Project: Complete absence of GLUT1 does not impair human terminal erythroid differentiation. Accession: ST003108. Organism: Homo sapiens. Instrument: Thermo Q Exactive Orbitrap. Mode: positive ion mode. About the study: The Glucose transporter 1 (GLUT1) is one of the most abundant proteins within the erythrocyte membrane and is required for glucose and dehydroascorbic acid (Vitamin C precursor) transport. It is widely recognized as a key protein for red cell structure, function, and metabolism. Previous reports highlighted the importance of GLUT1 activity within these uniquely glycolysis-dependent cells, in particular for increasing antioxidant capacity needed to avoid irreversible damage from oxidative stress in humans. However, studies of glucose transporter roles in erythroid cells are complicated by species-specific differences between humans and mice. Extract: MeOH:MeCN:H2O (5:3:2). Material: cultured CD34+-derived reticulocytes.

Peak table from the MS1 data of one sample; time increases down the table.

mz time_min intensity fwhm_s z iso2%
415.0357 3.08 1.2e4 3 - -
299.0612 3.08 9.6e3 4 - -
188.0921 3.08 8.9e3 7 - -
171.0992 3.08 7.6e3 21 - -
114.0664 3.08 7.1e3 7 - -
116.0821 3.08 6.7e3 5 - -
541.1198 3.09 1.2e5 4 1 31
415.3561 3.09 1.4e4 2 - -
817.5803 3.09 8.4e3 5 - -
353.2290 3.09 8.4e3 4 - -
503.1066 3.09 7.6e3 3 - -
117.1024 3.09 6.8e3 12 - -
487.3595 3.09 8.9e3 47 - -
257.1674 3.09 8.3e3 34 - -
800.6490 3.09 7.8e3 4 - -
218.1033 3.10 6.6e3 6 - -
223.0633 3.11 1.7e5 2 - -
371.1005 3.11 1.6e5 3 1 18
633.1488 3.11 1.5e5 2 1 36
656.2247 3.11 8.7e4 2 1 36
445.1191 3.11 5.3e4 3 1 -
355.0692 3.11 4.1e4 2 - -
770.6014 3.11 3.0e4 7 1 -
224.0622 3.11 2.2e4 3 - -
593.1562 3.11 1.6e4 3 - -
248.0585 3.11 1.5e4 3 - -
225.0601 3.11 1.4e4 2 - -
798.5616 3.11 1.4e4 7 - -
820.6136 3.11 1.2e4 7 - -
492.3228 3.11 1.1e4 9 - -
642.5127 3.11 1.1e4 4 - -
800.5779 3.11 1.0e4 8 - -
826.5931 3.11 9.8e3 4 - -
779.5377 3.11 9.1e3 5 - -
739.5067 3.11 8.5e3 23 - -
767.5747 3.11 8.2e3 4 - -
844.6163 3.11 8.2e3 5 - -
542.3201 3.11 8.2e3 3 - -
711.5391 3.11 8.1e3 3 - -
193.1584 3.11 6.3e3 6 - -
749.6217 3.11 6.3e3 3 - -
814.6875 3.11 6.0e3 3 - -
808.5816 3.12 2.3e5 7 1 26
750.5415 3.12 2.2e5 7 1 -
725.5551 3.12 1.5e5 6 1 11
140.0680 3.12 8.6e4 10 - -
830.5650 3.12 6.9e4 7 1 -
503.3696 3.12 6.2e4 2 1 -
754.5340 3.12 5.6e4 6 1 -
828.5493 3.12 5.0e4 6 1 -
665.5680 3.12 4.5e4 5 1 -
809.6647 3.12 4.5e4 7 1 -
768.5860 3.12 4.5e4 5 1 -
834.5968 3.12 4.4e4 7 1 -
818.6015 3.12 4.2e4 6 - -
812.5418 3.12 3.9e4 9 1 22
785.5781 3.12 3.9e4 8 - -
832.5820 3.12 3.8e4 7 1 -
546.3524 3.12 3.1e4 6 1 -
796.5812 3.12 2.7e4 6 1 -
794.6014 3.12 2.5e4 5 1 -
824.5780 3.12 2.2e4 7 1 -
838.5547 3.12 2.2e4 9 1 -
601.4853 3.12 2.1e4 7 - -
854.5655 3.12 2.0e4 5 1 -
816.5775 3.12 1.7e4 8 - -
475.2965 3.12 1.7e4 7 - -
497.2784 3.12 1.7e4 13 - -
619.5265 3.12 1.6e4 7 1 -
602.4879 3.12 1.6e4 6 - -
802.5936 3.12 1.5e4 7 1 -
822.5610 3.12 1.4e4 9 1 -
463.3768 3.12 1.4e4 3 - -
840.5705 3.12 1.4e4 8 1 -
775.6350 3.12 1.3e4 5 - -
641.5098 3.12 1.3e4 5 - -
838.6294 3.12 1.2e4 7 - -
723.5402 3.12 1.1e4 8 - -
717.6346 3.12 1.0e4 13 - -
135.1167 3.12 1.0e4 10 - -
574.5162 3.12 9.5e3 3 - -
419.2394 3.12 8.9e3 5 - -
769.6709 3.12 8.8e3 7 - -
520.3551 3.12 8.7e3 21 - -
243.2104 3.12 7.8e3 3 - -
814.6235 3.12 7.7e3 3 - -
147.1167 3.12 7.5e3 3 - -
497.3803 3.12 7.2e3 4 - -
904.4745 3.12 7.1e3 6 - -
776.5171 3.12 6.5e3 4 - -
848.5745 3.12 6.3e3 4 - -
905.5788 3.12 6.1e3 4 - -
640.5625 3.12 6.0e3 6 - -
772.5223 3.13 6.0e4 32 1 -
971.5835 3.13 4.6e4 2 1 -
802.5332 3.13 4.1e4 5 1 -
776.5547 3.13 3.1e4 26 1 -
756.5504 3.13 3.0e4 6 - -
748.5252 3.13 2.1e4 16 1 -
728.5185 3.13 1.7e4 5 1 -
